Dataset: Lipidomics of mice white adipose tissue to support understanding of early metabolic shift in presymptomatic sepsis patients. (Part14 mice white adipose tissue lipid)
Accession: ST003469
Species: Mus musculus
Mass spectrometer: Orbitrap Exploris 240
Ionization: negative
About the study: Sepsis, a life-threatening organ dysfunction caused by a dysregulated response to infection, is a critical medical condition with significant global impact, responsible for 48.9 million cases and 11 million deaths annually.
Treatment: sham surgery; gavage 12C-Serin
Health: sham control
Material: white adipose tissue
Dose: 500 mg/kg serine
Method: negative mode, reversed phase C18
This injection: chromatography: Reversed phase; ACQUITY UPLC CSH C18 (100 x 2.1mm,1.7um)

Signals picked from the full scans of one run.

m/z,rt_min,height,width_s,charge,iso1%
825.819,21.00,1.2e5,3,-,-
624.803,21.00,1.2e5,9,-,-
983.786,21.00,1.0e5,6,-,-
918.804,21.00,9.5e4,7,-,-
760.778,21.00,9.3e4,5,-,-
977.768,21.00,8.4e4,7,-,-
379.931,21.00,7.9e4,5,-,-
841.794,21.00,6.9e4,9,-,-
556.874,21.00,6.6e4,8,-,-
439.888,21.01,4.1e5,10,-,-
702.877,21.01,2.7e5,6,1,28
343.994,21.01,2.7e5,11,-,-
779.824,21.01,1.8e5,6,-,-
757.833,21.01,1.4e5,5,1,51
915.800,21.01,1.3e5,6,1,88
203.074,21.01,1.3e5,6,-,-
996.823,21.01,1.3e5,5,-,-
410.812,21.01,1.1e5,14,-,-
866.795,21.01,1.1e5,8,-,-
795.798,21.01,1.1e5,5,-,-
303.913,21.01,9.8e4,7,-,-
692.790,21.01,9.8e4,6,-,-
233.931,21.01,8.9e4,9,-,-
659.824,21.01,8.9e4,7,-,-
705.820,21.01,8.8e4,9,-,-
961.794,21.01,8.6e4,7,-,-
621.859,21.01,8.0e4,7,-,-
476.921,21.01,8.0e4,8,-,-
909.783,21.01,8.0e4,8,-,-
877.834,21.01,7.7e4,5,-,-
760.836,21.01,7.6e4,7,-,-
931.776,21.01,7.5e4,6,-,-
960.782,21.01,7.1e4,5,-,-
591.837,21.01,6.8e4,8,-,-
1080.785,21.01,6.6e4,7,-,-
553.872,21.01,6.4e4,8,-,-
455.863,21.01,6.2e4,9,-,-
1064.809,21.01,6.0e4,6,-,-
682.817,21.01,5.8e4,11,-,-
792.859,21.03,4.5e5,5,1,14
740.846,21.03,4.1e5,5,-,-
566.903,21.03,3.8e5,7,1,32
634.890,21.03,3.6e5,6,1,26
498.916,21.03,3.1e5,7,1,32
860.847,21.03,3.0e5,5,-,-
808.834,21.03,2.9e5,5,-,-
468.897,21.03,2.8e5,7,-,-
711.837,21.03,2.5e5,7,-,-
770.865,21.03,2.1e5,5,1,30
876.820,21.03,1.9e5,6,-,-
928.834,21.03,1.8e5,4,-,-
628.873,21.03,1.7e5,12,-,-
944.807,21.03,1.7e5,4,-,-
906.839,21.03,1.6e5,5,-,-
332.922,21.03,1.4e5,6,-,-
730.820,21.03,1.2e5,7,-,-
662.832,21.03,1.1e5,6,-,-
892.794,21.03,1.1e5,5,1,82
1006.778,21.03,1.1e5,5,-,-
352.912,21.03,1.0e5,11,-,-
544.908,21.03,1.0e5,6,-,-
974.827,21.03,9.6e4,6,-,-
408.933,21.03,8.3e4,11,-,-
1002.771,21.03,8.0e4,7,-,-
1142.750,21.03,7.9e4,5,-,-
818.791,21.03,7.6e4,9,-,-
201.071,21.03,7.6e4,11,-,-
750.804,21.03,7.4e4,10,-,-
809.849,21.03,7.3e4,27,-,-
1051.776,21.03,7.2e4,5,-,-
396.891,21.03,6.3e4,8,-,-
650.867,21.04,4.9e5,7,1,17
604.871,21.04,4.3e5,7,-,-
718.854,21.04,4.0e5,7,1,24
672.858,21.04,3.8e5,5,-,-
536.884,21.04,3.7e5,5,-,-
786.841,21.04,3.5e5,7,1,20
854.829,21.04,3.1e5,4,1,20
203.087,21.04,3.0e5,10,-,-
922.816,21.04,2.0e5,5,1,39
734.829,21.04,2.0e5,7,-,-
990.805,21.04,1.8e5,4,1,36
838.853,21.04,1.5e5,5,-,-
1012.796,21.04,1.2e5,5,-,-
756.821,21.04,1.1e5,4,-,-
1058.792,21.04,1.1e5,5,-,-
824.808,21.04,1.1e5,4,-,-
1074.765,21.04,1.1e5,5,-,-
727.812,21.04,1.1e5,7,-,-
688.833,21.04,1.0e5,5,-,-
1126.776,21.04,9.8e4,5,-,-
708.828,21.04,9.8e4,7,-,-
912.792,21.04,9.5e4,7,-,-
832.836,21.04,9.4e4,9,-,-
552.857,21.04,8.3e4,5,-,-
390.891,21.04,8.3e4,7,-,-
910.781,21.04,8.2e4,11,-,-
620.846,21.04,7.8e4,4,-,-
882.774,21.04,6.7e4,6,-,-
402.885,21.04,6.3e4,7,-,-
1222.704,21.04,6.0e4,4,-,-
1210.733,21.04,6.0e4,3,-,-
430.928,21.05,3.8e5,7,1,17
802.817,21.05,1.9e5,5,1,41
696.860,21.05,1.5e5,8,1,30
938.791,21.05,1.4e5,7,-,-
530.867,21.05,1.3e5,8,-,-
400.909,21.05,1.3e5,8,-,-
870.804,21.05,1.2e5,7,-,-
934.785,21.05,1.2e5,6,-,-
594.852,21.05,8.7e4,4,-,-
844.800,21.05,8.6e4,6,-,-
680.883,21.05,7.4e4,7,-,-
876.763,21.05,6.0e4,8,-,-
666.841,21.06,1.9e5,7,-,-
764.848,21.06,1.3e5,7,1,28
640.841,21.06,1.3e5,6,-,-
798.808,21.06,1.2e5,8,-,-
458.879,21.06,1.1e5,5,-,-
572.853,21.06,9.5e4,9,-,-
776.813,21.06,8.4e4,9,-,-
724.809,21.06,8.1e4,9,-,-
968.809,21.06,7.9e4,7,-,-
393.893,21.06,7.9e4,7,-,-
612.896,21.06,7.3e4,8,-,-
1052.774,21.06,7.2e4,7,-,-
773.808,21.06,7.1e4,11,-,-
542.841,21.06,7.1e4,5,-,-
1046.756,21.06,6.9e4,5,-,-
668.839,21.06,6.7e4,5,-,-
605.756,21.06,6.6e4,13,-,-
610.827,21.06,6.5e4,5,-,-
950.762,21.06,6.5e4,4,-,-
446.905,21.07,4.5e5,9,-,-
780.824,21.07,1.6e5,11,-,-
488.828,21.07,1.5e5,11,-,-
814.787,21.07,8.7e4,5,-,-
662.838,21.07,7.6e4,4,-,-
462.879,21.07,7.6e4,12,-,-
860.781,21.07,7.2e4,5,-,-
746.800,21.07,6.5e4,7,-,-
411.881,21.07,5.8e4,12,-,-
254.917,21.08,1.5e5,7,-,-
560.886,21.08,1.4e5,12,-,-
322.904,21.08,1.1e5,8,-,-
996.759,21.08,9.7e4,7,-,-
928.772,21.08,9.3e4,6,-,-
792.795,21.08,7.7e4,7,-,-
520.849,21.08,7.3e4,8,-,-
515.897,21.08,7.0e4,5,-,-
842.794,21.08,6.7e4,9,-,-
906.777,21.08,6.4e4,8,-,-
637.833,21.08,6.3e4,13,-,-
598.854,21.09,1.7e5,9,-,-
394.891,21.09,1.2e5,9,-,-
656.822,21.09,9.3e4,9,-,-
588.836,21.09,8.7e4,7,-,-
886.776,21.09,6.1e4,11,-,-
310.931,21.10,4.2e5,15,-,-
712.838,21.10,1.4e5,11,-,-
944.748,21.10,6.8e4,9,-,-
492.898,21.11,1.3e5,12,1,23
452.862,21.11,6.7e4,12,-,-
644.850,21.12,1.7e5,15,-,-
728.812,21.14,8.2e4,13,-,-
618.786,21.16,7.6e4,15,-,-
424.911,21.17,1.5e5,17,1,21
427.858,21.17,6.0e4,5,-,-
576.863,21.18,2.1e5,17,-,-
582.820,21.18,9.3e4,9,-,-
592.837,21.18,8.1e4,16,-,-
660.825,21.18,8.1e4,11,-,-
774.808,21.18,7.4e4,18,-,-
786.778,21.18,6.5e4,9,-,-
622.857,21.19,8.5e4,17,-,-
316.887,21.19,8.1e4,23,-,-
384.874,21.19,7.2e4,13,-,-
356.923,21.20,1.0e5,22,-,-
272.959,21.23,1.4e5,22,-,-
524.850,21.23,7.4e4,17,-,-
690.843,21.23,7.3e4,13,1,39
514.833,21.23,6.6e4,22,-,-
508.876,21.24,2.5e5,20,-,-
252.927,21.24,9.1e4,17,-,-
554.869,21.26,1.2e5,21,1,25
644.790,21.26,8.4e4,21,-,-
722.795,21.26,6.2e4,16,-,-
638.834,21.27,2.1e5,23,1,18
706.821,21.27,1.2e5,16,-,-
836.778,21.27,6.0e4,20,-,-
204.957,21.27,5.8e4,47,-,-
628.810,21.28,5.9e4,9,-,-
768.791,21.29,1.2e5,17,-,-
289.938,21.29,9.4e4,30,-,-
560.822,21.29,6.3e4,17,-,-
352.853,21.31,1.2e5,3,-,-
654.808,21.31,7.1e4,23,-,-
486.882,21.34,1.1e5,31,-,-
616.840,21.35,7.9e4,26,-,-
429.877,21.36,5.9e4,8,-,-
762.775,21.45,7.7e4,23,-,-
774.747,21.49,6.0e4,23,-,-
352.853,21.54,1.2e5,5,-,-
252.917,21.67,6.1e4,6,-,-
469.781,21.73,2.2e5,6,-,-
